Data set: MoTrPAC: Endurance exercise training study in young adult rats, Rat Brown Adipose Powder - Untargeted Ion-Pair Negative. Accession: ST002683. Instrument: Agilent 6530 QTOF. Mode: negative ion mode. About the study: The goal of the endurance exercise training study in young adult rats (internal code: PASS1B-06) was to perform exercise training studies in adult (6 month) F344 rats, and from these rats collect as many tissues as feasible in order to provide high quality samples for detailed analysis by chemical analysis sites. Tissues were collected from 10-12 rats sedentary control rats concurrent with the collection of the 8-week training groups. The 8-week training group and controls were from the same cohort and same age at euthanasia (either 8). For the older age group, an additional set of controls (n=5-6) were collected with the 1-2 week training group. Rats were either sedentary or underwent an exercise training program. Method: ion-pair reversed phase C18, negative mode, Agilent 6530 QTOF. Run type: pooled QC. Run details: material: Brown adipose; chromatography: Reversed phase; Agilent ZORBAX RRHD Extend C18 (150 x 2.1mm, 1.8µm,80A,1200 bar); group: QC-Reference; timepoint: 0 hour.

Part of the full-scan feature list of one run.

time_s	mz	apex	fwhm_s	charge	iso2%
822	511.013	2.5e3	8	-	-
822	798.053	2.5e3	39	-	-
822	794.050	2.4e3	43	-	-
822	854.053	2.4e3	19	-	-
822	493.002	2.3e3	18	-	-
822	866.059	1.9e3	8	-	-
822	550.006	1.9e3	11	-	-
823	670.032	3.7e3	15	-	-
823	607.018	3.5e3	14	-	-
823	575.011	3.3e3	11	-	-
823	718.045	3.2e3	35	-	-
823	826.045	3.2e3	22	-	-
823	804.053	2.8e3	40	-	-
823	846.058	2.3e3	19	-	-
823	872.063	2.2e3	16	-	-
824	764.049	3.5e3	11	-	-
824	742.043	3.4e3	40	-	-
824	280.159	3.2e3	95	-	-
824	732.044	3.1e3	34	-	-
824	858.071	1.8e3	10	-	-
825	231.943	6.8e3	94	-	-
825	868.064	6.2e3	50	-	-
825	897.031	2.2e3	8	-	-
825	856.067	2.1e3	18	-	-
826	621.361	4.6e3	4	-	-
826	141.017	4.4e3	8	-	-
826	770.055	2.9e3	27	-	-
826	700.029	2.9e3	10	-	-
826	445.302	2.2e3	4	-	-
826	580.392	2.1e3	9	-	-
827	525.343	5.3e3	6	1	-
827	515.314	5.2e3	5	-	-
827	796.496	5.2e3	5	-	-
827	782.480	3.7e3	5	-	-
827	834.057	2.7e3	36	-	-
827	814.055	2.5e3	50	-	-
827	712.410	2.3e3	9	-	-
827	517.313	1.9e3	4	-	-
828	597.014	3.4e3	9	-	-
828	615.013	3.2e3	11	-	-
